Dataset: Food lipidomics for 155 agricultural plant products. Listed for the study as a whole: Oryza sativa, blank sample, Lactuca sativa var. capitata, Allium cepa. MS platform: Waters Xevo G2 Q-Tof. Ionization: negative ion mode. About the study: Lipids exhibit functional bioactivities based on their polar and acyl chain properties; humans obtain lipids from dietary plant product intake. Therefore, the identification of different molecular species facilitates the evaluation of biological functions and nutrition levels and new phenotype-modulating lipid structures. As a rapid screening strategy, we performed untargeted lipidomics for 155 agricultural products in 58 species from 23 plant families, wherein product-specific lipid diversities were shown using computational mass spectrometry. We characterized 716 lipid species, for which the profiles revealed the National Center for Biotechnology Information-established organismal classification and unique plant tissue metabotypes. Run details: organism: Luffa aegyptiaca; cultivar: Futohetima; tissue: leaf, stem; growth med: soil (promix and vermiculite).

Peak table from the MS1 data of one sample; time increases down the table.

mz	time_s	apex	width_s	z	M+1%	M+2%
694.4450	589	2.5e2	3	-	-	-
119.9482	589	2.0e2	2	-	-	-
144.8797	589	5.5e2	2	-	-	-
121.0402	589	2.8e2	2	-	-	-
691.4405	590	5.7e2	6	-	-	-
695.4745	590	4.4e2	2	-	-	-
134.0362	590	3.0e2	3	-	-	-
138.0286	590	2.9e2	2	-	-	-
1004.8597	590	2.5e2	2	-	-	-
800.5405	590	2.0e2	1	-	-	-
324.7174	590	2.0e2	4	-	-	-
951.5074	590	4.5e2	4	1	85	-
939.5526	590	4.8e2	3	-	-	-
195.8122	590	4.3e2	3	-	-	-
146.9628	591	2.1e2	2	-	-	-
257.8186	591	3.1e2	3	-	-	-
199.8057	591	3.0e2	4	-	-	-
1004.8458	591	2.2e2	2	-	-	-
148.0494	592	2.9e2	3	-	-	-
692.4440	592	2.6e2	7	-	-	-
732.4531	592	2.4e2	1	-	-	-
671.4666	592	6.8e2	3	-	-	-
106.0452	592	2.5e2	3	-	-	-
221.8404	592	2.4e2	3	-	-	-
150.0645	592	2.3e2	5	-	-	-
756.4525	593	3.1e2	2	-	-	-
697.4832	593	2.5e2	3	-	-	-
694.4560	593	3.8e2	2	-	-	-
137.0366	593	2.2e2	3	-	-	-
696.4744	593	3.1e2	3	-	-	-
159.9797	593	2.0e2	2	-	-	-
693.4435	594	5.1e2	2	-	-	-
197.8099	594	5.5e2	5	-	-	-
162.8946	594	2.5e2	2	-	-	-
107.0249	594	2.1e2	2	-	-	-
219.8468	594	2.8e2	3	-	-	-
938.5366	595	4.8e2	2	-	-	-
320.7143	595	4.6e2	3	-	-	-
952.5267	595	3.0e2	5	-	-	-
756.4383	595	2.8e2	1	-	-	-
197.8070	595	5.0e2	1	-	-	-
101.9354	595	2.1e2	2	-	-	-
672.4664	595	3.4e2	3	-	-	-
754.4287	596	3.4e2	5	-	-	-
221.8468	596	2.6e2	2	-	-	-
257.8181	596	2.4e2	3	-	-	-
733.4463	596	2.0e2	3	-	-	-
243.9005	596	2.8e2	2	-	-	-
148.0537	596	2.2e2	4	-	-	-
693.4528	596	5.8e2	3	-	-	-
670.4491	597	6.9e2	4	-	-	-
199.8044	597	6.2e2	2	-	-	-
697.4813	597	2.7e2	4	-	-	-
692.4293	597	4.9e2	3	-	-	-
255.8265	597	2.5e2	2	-	-	-
162.8407	597	4.3e2	1	-	-	-
732.4474	597	4.0e2	3	-	-	-
694.4639	598	4.5e2	2	-	-	-
124.0539	598	4.0e2	2	-	-	-
127.0531	598	2.2e2	5	-	-	-
696.4668	598	2.6e2	2	-	-	-
142.8816	598	3.8e2	2	-	-	-
221.8423	598	2.2e2	2	-	-	-
146.9632	599	3.4e2	2	-	-	-
121.0398	600	2.9e2	3	-	-	-
671.4708	600	7.6e2	2	-	-	-
485.2826	600	2.2e2	2	-	-	-
937.5287	600	5.0e2	2	-	-	-
695.4642	601	4.6e2	7	-	-	-
320.7197	601	4.3e2	2	-	-	-
322.7178	601	3.6e2	1	-	-	-
139.0090	601	2.1e2	3	-	-	-
734.4572	601	2.8e2	2	-	-	-
951.5150	602	3.5e2	2	-	-	-
938.5147	602	2.6e2	3	-	-	-
692.4379	602	2.3e2	2	-	-	-
146.9664	602	4.1e2	3	-	-	-
672.4640	602	3.5e2	7	-	-	-
695.4559	602	6.3e2	3	-	-	-
670.4612	602	6.3e2	2	-	-	-
123.0578	602	3.2e2	2	-	-	-
937.5353	602	4.8e2	5	-	-	-
754.4328	602	3.4e2	2	-	-	-
121.0441	602	2.7e2	2	-	-	-
755.4232	603	3.3e2	2	-	-	-
695.4651	603	4.4e2	2	1	58	43
159.9778	603	3.0e2	5	-	-	-
142.8834	603	2.6e2	3	-	-	-
732.4224	603	2.4e2	2	-	-	-
221.8446	603	4.4e2	2	-	-	-
106.0408	603	2.4e2	5	-	-	-
136.0536	603	2.1e2	2	-	-	-
691.4326	604	3.9e2	7	-	-	-
428.6289	604	2.0e2	2	-	-	-
952.5133	604	2.4e2	2	-	-	-
195.8110	605	5.9e2	2	-	-	-
113.0003	605	2.9e2	2	-	-	-
257.8216	605	2.5e2	1	-	-	-
142.8830	605	3.1e2	2	-	-	-
199.8077	605	4.7e2	2	-	-	-
